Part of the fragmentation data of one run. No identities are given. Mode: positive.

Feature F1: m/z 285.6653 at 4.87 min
170.077:7 175.003:7 191.112:8 202.869:7 215.097:8 215.122:37 224.089:7 224.125:100 233.085:7 233.132:52 235.116:7 242.136:27 251.141:12 254.149:17 262.868:10 263.152:48 269.106:7 271.127:7 272.160:54 274.160:16 275.154:11 283.163:13

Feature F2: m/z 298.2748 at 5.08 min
97.111:4 119.085:4 123.111:3 130.091:5 140.109:4 142.158:13 149.010:5 168.172:5 172.134:16 185.969:4 190.906:4 231.100:3 249.008:5 253.099:4 257.225:3 259.108:5 263.978:4 280.261:10 281.263:4 295.005:4 295.194:4 298.277:100

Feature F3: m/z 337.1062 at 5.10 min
164.960:6 170.928:6 174.095:6 182.129:11 189.014:8 189.030:8 189.146:11 231.976:6 247.089:9 250.938:6 261.089:10 270.024:7 281.081:6 291.872:8 298.031:8 319.286:8 321.236:7 331.218:17 335.196:12 335.233:14 335.267:18 337.105:100

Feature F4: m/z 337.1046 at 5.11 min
80.941:8 103.053:10 120.081:8 149.018:14 157.001:7 183.013:10 192.988:10 197.081:7 205.012:9 207.081:11 208.966:7 234.949:10 257.970:14 265.983:10 266.969:6 278.258:9 288.967:9 293.232:14 306.989:6 319.279:12 335.207:16 337.106:100

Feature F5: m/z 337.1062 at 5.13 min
79.051:6 90.903:7 120.996:7 131.001:7 152.096:7 199.125:6 206.095:12 228.857:8 229.070:8 240.057:10 243.027:7 270.827:9 271.096:9 276.956:6 279.181:7 282.007:10 307.965:13 312.203:7 319.073:6 331.087:9 335.203:13 337.102:100

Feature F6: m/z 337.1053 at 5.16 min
112.044:5 159.024:7 169.015:7 202.006:6 219.979:5 245.951:7 247.202:5 247.248:6 251.023:4 263.029:6 274.977:6 287.695:6 288.009:5 292.962:5 293.928:6 299.169:5 308.243:5 317.204:6 319.998:5 335.225:14 335.346:5 337.104:100

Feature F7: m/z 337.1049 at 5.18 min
98.031:8 99.987:7 184.979:16 218.974:8 224.934:9 225.863:8 230.082:7 237.160:7 243.982:10 249.184:6 253.150:10 256.103:8 257.244:5 261.185:9 266.982:9 306.674:12 311.890:8 319.195:9 324.044:10 325.164:10 335.237:17 337.106:100

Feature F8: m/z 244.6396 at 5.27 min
81.069:8 95.084:7 107.087:9 159.113:10 167.077:7 169.072:17 170.078:7 172.131:6 179.091:9 183.085:6 196.095:8 197.112:6 203.108:12 206.114:23 215.122:21 217.768:7 224.089:8 224.125:39 233.133:100 234.133:8 242.138:85 243.137:6

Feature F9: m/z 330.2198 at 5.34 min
149.060:10 149.133:12 150.126:11 174.028:10 187.053:11 198.985:14 203.048:9 233.146:10 236.990:17 247.995:15 257.011:12 267.222:9 275.199:12 276.239:29 284.205:10 290.144:16 294.236:21 300.187:14 310.269:11 311.216:10 324.144:23 330.221:100

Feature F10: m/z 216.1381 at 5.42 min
87.956:7 118.071:8 123.077:5 131.004:9 146.087:8 149.008:10 158.097:11 167.022:6 172.074:13 174.954:6 184.058:7 188.106:7 216.141:100

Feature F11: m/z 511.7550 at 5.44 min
135.114:8 161.128:12 189.166:9 203.026:6 215.188:10 219.998:9 237.032:10 239.034:6 279.018:11 293.015:8 311.988:7 364.903:7 373.710:7 376.989:7 429.042:8 443.434:8 481.091:18 482.088:8 494.725:7 500.246:100 500.747:32 501.248:11

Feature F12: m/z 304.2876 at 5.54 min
122.082:26 149.017:10 192.106:7 197.229:8 210.934:8 234.985:11 238.963:11 242.249:7 246.046:8 247.086:11 255.035:9 256.275:13 263.011:9 268.956:12 284.955:5 285.012:7 286.191:11 287.187:8 297.141:10 300.927:7 304.289:100

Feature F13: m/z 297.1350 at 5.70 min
133.065:100 152.082:13 177.005:8 179.000:11 192.956:7 194.039:7 203.128:8 210.192:9 218.957:7 222.046:7 239.167:8 239.227:13 239.951:12 241.813:11 250.010:10 252.023:10 257.990:11 264.057:8 275.114:11 276.260:7 295.013:9 295.194:9

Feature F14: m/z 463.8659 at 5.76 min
119.087:7 133.102:7 173.099:7 199.141:9 322.763:11 335.272:7 356.299:8 394.301:9 408.320:8 409.832:100 410.335:35 411.342:9 416.239:10 418.834:48 419.337:21 427.835:33 428.352:11 429.348:9 436.842:16 437.349:15 445.852:16 462.310:9

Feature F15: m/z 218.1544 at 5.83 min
117.056:10 120.048:49 149.013:19 167.023:8 170.102:6 176.106:9 176.958:4 177.015:6 185.022:8 202.016:9 203.004:12 216.081:13 218.156:100

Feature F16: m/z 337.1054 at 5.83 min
115.038:8 166.976:11 170.984:12 176.068:7 186.147:9 193.020:8 202.170:7 222.760:8 245.138:8 247.040:8 264.877:7 266.063:10 271.003:10 276.973:8 286.998:8 295.810:7 306.047:9 312.928:8 318.157:12 319.241:11 335.222:9 337.103:100

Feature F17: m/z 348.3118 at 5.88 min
88.078:7 104.106:7 132.104:8 145.053:7 166.111:12 173.961:9 183.938:8 203.180:7 265.194:7 273.956:10 274.942:7 284.016:10 284.847:8 295.006:8 295.992:11 300.286:10 303.124:7 308.920:8 329.943:8 342.402:7 346.206:9 348.312:100

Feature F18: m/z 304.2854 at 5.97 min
85.102:12 133.931:5 149.017:8 174.093:9 202.156:5 220.958:8 222.025:5 228.993:8 237.064:8 246.978:5 248.006:10 254.076:6 256.267:29 257.031:5 268.253:5 285.167:12 287.217:5 288.900:8 296.180:7 298.967:12 302.272:27 304.288:100

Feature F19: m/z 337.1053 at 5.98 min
101.059:9 186.980:9 214.985:10 227.039:10 238.218:14 253.976:12 256.866:11 267.118:10 277.176:15 278.974:11 280.954:11 284.048:10 295.943:11 296.288:10 296.917:10 303.079:10 307.954:12 321.661:11 331.000:12 331.212:10 335.218:41 337.105:100

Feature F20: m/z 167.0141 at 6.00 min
84.960:100 102.970:8 112.991:8 121.015:10 125.980:9 143.997:66 149.011:6 155.031:13 161.002:8 162.008:64 164.989:15

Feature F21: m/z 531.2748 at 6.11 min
91.053:3 111.044:3 116.069:2 118.085:9 119.085:100 120.089:7 133.063:8 135.082:3 187.116:3 220.096:2 263.128:9 264.109:2 307.120:2 362.064:2 387.121:2 397.200:7 415.205:2 437.142:2 437.193:20 438.153:3 439.194:3 531.274:28

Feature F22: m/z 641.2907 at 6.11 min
119.085:34 134.058:8 148.041:9 168.939:9 175.047:29 177.037:9 233.050:9 233.078:21 235.896:9 236.091:15 242.082:10 252.064:8 300.115:38 362.285:8 367.149:15 434.184:100 434.345:11 434.690:93 435.194:21 437.188:21 438.201:12 552.158:12

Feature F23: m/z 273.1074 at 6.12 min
114.971:9 117.068:11 119.080:11 124.025:11 135.082:34 148.039:21 149.017:13 151.147:19 161.082:11 167.024:16 178.052:9 199.152:11 206.071:58 226.259:9 227.057:10 227.084:9 233.036:11 236.089:48 245.090:14 245.806:11 254.103:34 273.106:100

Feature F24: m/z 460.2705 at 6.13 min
95.088:10 101.072:12 107.096:9 113.093:11 119.086:100 133.070:13 135.076:20 136.090:12 137.093:12 167.114:9 185.129:10 257.085:13 281.143:15 345.265:10 359.249:9 411.815:10 415.218:47 416.211:11 422.885:13 441.222:17 442.229:10 460.270:37

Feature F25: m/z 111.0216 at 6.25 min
79.015:40 87.006:44 88.003:25 88.025:100 93.021:28 96.009:75 99.013:87 100.097:13 108.021:19

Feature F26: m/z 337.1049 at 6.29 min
107.075:12 137.081:15 175.134:8 190.964:14 194.912:13 210.159:13 219.057:8 243.014:10 254.138:8 254.973:12 264.998:11 269.858:10 279.960:13 291.213:9 303.938:17 312.201:8 317.088:9 317.211:9 331.220:9 335.137:10 335.222:100 337.106:59

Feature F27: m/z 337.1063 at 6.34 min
132.926:6 133.065:5 136.926:6 159.174:6 162.127:6 174.964:6 175.953:8 217.091:5 225.018:6 247.085:6 262.795:7 287.952:5 291.848:6 305.108:6 305.184:7 306.143:5 319.218:5 319.285:5 321.252:7 331.214:7 335.219:59 337.103:100

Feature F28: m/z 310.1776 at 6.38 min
119.081:7 149.013:8 177.129:7 183.968:9 203.103:12 209.053:9 232.929:7 233.154:12 237.878:9 244.145:9 255.986:8 277.207:6 278.081:11 279.224:6 281.310:5 283.181:7 288.139:12 291.129:5 306.030:7 308.112:8 310.180:100

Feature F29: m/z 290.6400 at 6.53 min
82.943:56 93.069:42 122.935:44 138.056:67 138.986:53 147.113:49 161.040:84 172.953:71 180.953:42 181.031:84 184.072:71 193.052:53 210.971:44 213.067:62 231.009:56 243.175:49 246.982:51 253.076:56 255.002:64 258.031:44 275.883:100 278.112:69

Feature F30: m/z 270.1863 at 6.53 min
95.084:11 149.011:26 177.004:11 179.065:9 195.136:11 196.075:6 208.957:7 212.109:9 220.966:7 225.023:14 226.123:12 229.020:11 232.997:10 236.088:9 237.098:9 240.136:22 242.947:7 243.179:10 247.985:16 255.124:11 255.199:7 270.190:100

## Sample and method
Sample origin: Mus musculus
Acquired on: maXis
Material: small intestine
Treatment: Streptococcus with saline
Title: CalTech murine model autism study
Repository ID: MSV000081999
